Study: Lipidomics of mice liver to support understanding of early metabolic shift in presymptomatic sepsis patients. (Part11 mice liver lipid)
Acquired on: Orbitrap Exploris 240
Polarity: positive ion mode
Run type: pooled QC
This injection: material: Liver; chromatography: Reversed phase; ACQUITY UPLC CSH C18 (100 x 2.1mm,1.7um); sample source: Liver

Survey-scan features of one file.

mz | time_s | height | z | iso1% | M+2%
610.184 | 821 | 3.8e5 | - | - | -
776.232 | 821 | 3.6e5 | - | - | -
1442.256 | 821 | 5.4e6 | 1 | 130 | -
663.454 | 821 | 3.3e6 | - | - | -
722.527 | 821 | 1.6e6 | 1 | 56 | -
1414.221 | 821 | 1.5e6 | 1 | 120 | -
1342.335 | 821 | 1.2e6 | - | - | -
1429.240 | 821 | 1.1e6 | 1 | 121 | 93
1103.197 | 821 | 5.1e5 | 1 | 86 | -
1324.312 | 821 | 5.0e5 | 1 | 120 | -
1239.266 | 821 | 4.4e5 | - | - | -
843.667 | 821 | 4.3e5 | - | - | -
1409.119 | 821 | 3.9e5 | - | - | -
1212.034 | 822 | 3.1e6 | 1 | 88 | 38
640.588 | 822 | 2.1e6 | 1 | 43 | -
654.603 | 822 | 1.8e6 | 1 | 46 | -
1268.254 | 822 | 1.2e6 | 1 | 88 | 87
1267.263 | 822 | 9.0e5 | - | - | -
679.482 | 822 | 5.4e5 | - | - | -
1045.220 | 822 | 4.6e5 | - | - | -
577.519 | 823 | 1.6e6 | 1 | 47 | -
595.530 | 823 | 1.1e6 | - | - | -
313.274 | 823 | 7.8e5 | - | - | -
668.618 | 823 | 5.5e5 | - | - | -
1348.236 | 823 | 4.3e5 | - | - | -
1400.302 | 823 | 4.1e5 | 1 | 126 | -
683.501 | 823 | 4.6e6 | 1 | 48 | 27
690.603 | 823 | 2.3e6 | 1 | 54 | -
704.619 | 823 | 1.5e6 | 1 | 42 | -
341.305 | 823 | 5.3e5 | - | - | -
710.518 | 823 | 4.1e5 | - | - | -
950.325 | 824 | 3.6e6 | 1 | 85 | -
1339.190 | 824 | 2.9e6 | 1 | 97 | 76
1324.172 | 824 | 2.8e6 | 1 | 124 | -
1338.188 | 824 | 2.1e6 | - | - | -
680.480 | 824 | 2.1e6 | - | - | -
1284.274 | 824 | 1.8e6 | - | - | -
965.341 | 824 | 1.5e6 | - | - | -
964.338 | 824 | 1.4e6 | - | - | -
978.353 | 824 | 1.2e6 | 1 | 92 | -
1319.072 | 824 | 1.1e6 | 1 | 60 | 38
1303.108 | 824 | 9.4e5 | - | - | -
1116.356 | 824 | 9.3e5 | - | - | -
688.585 | 824 | 8.7e5 | - | - | -
1238.048 | 824 | 7.8e5 | - | - | -
1289.270 | 824 | 6.6e5 | - | - | -
1272.241 | 824 | 5.4e5 | - | - | -
1317.073 | 824 | 5.3e5 | 1 | 124 | -
892.679 | 824 | 4.6e5 | - | - | -
949.302 | 824 | 3.5e5 | - | - | -
1208.284 | 825 | 2.0e6 | 1 | 89 | 88
1206.295 | 825 | 1.1e6 | - | - | -
224.128 | 825 | 5.5e5 | - | - | -
1264.346 | 825 | 5.1e5 | 1 | 119 | -
739.552 | 825 | 4.3e5 | - | - | -
1313.300 | 825 | 4.2e5 | - | - | -
1100.218 | 825 | 4.1e5 | - | - | -
930.220 | 825 | 3.7e6 | 1 | 84 | 52
929.223 | 825 | 3.7e6 | - | - | -
945.200 | 825 | 2.8e6 | 1 | 91 | 83
908.278 | 825 | 2.5e6 | 1 | 85 | 69
1446.159 | 825 | 2.2e6 | 1 | 142 | -
339.289 | 825 | 1.2e6 | - | - | -
711.516 | 825 | 6.2e5 | - | - | -
866.662 | 825 | 5.6e5 | - | - | -
659.501 | 826 | 5.3e6 | 1 | 40 | 14
890.234 | 826 | 4.4e6 | 1 | 88 | 51
889.233 | 826 | 4.4e6 | - | - | -
1165.283 | 826 | 2.6e6 | 1 | 61 | 37
666.603 | 826 | 2.6e6 | 1 | 41 | -
708.512 | 826 | 2.2e6 | 1 | 63 | -
951.279 | 826 | 1.5e6 | - | - | -
1024.219 | 826 | 1.4e6 | 1 | 76 | 63
1263.194 | 826 | 1.3e6 | - | - | -
680.619 | 826 | 1.3e6 | 1 | 40 | -
603.535 | 826 | 1.0e6 | - | - | -
693.566 | 826 | 1.0e6 | 1 | 40 | -
1023.218 | 826 | 9.7e5 | - | - | -
1264.063 | 826 | 8.3e5 | 1 | 104 | -
621.547 | 826 | 7.6e5 | - | - | -
1001.288 | 826 | 7.5e5 | 1 | 44 | -
938.288 | 826 | 6.5e5 | - | - | -
848.272 | 826 | 5.3e5 | 1 | 85 | -
1474.186 | 826 | 5.1e5 | 1 | 123 | -
361.366 | 826 | 4.0e5 | - | - | -
1243.171 | 827 | 2.6e6 | 1 | 36 | -
817.193 | 827 | 1.6e6 | 1 | 77 | 54
1042.226 | 827 | 7.0e5 | 1 | 84 | -
1224.326 | 827 | 1.2e6 | 1 | 64 | 42
1462.209 | 827 | 6.2e5 | 1 | 76 | -
701.410 | 827 | 3.7e5 | - | - | -
1114.321 | 828 | 1.1e6 | 1 | 104 | -
1345.242 | 828 | 9.5e5 | - | - | -
1086.281 | 828 | 8.6e5 | 1 | 90 | 86
1222.328 | 828 | 8.1e5 | 1 | 118 | -
1347.238 | 828 | 7.0e5 | - | - | -
1100.302 | 828 | 6.3e5 | - | - | -
1160.183 | 828 | 5.0e5 | - | - | -
685.204 | 828 | 3.5e5 | - | - | -
642.580 | 829 | 4.8e6 | 1 | 47 | 14
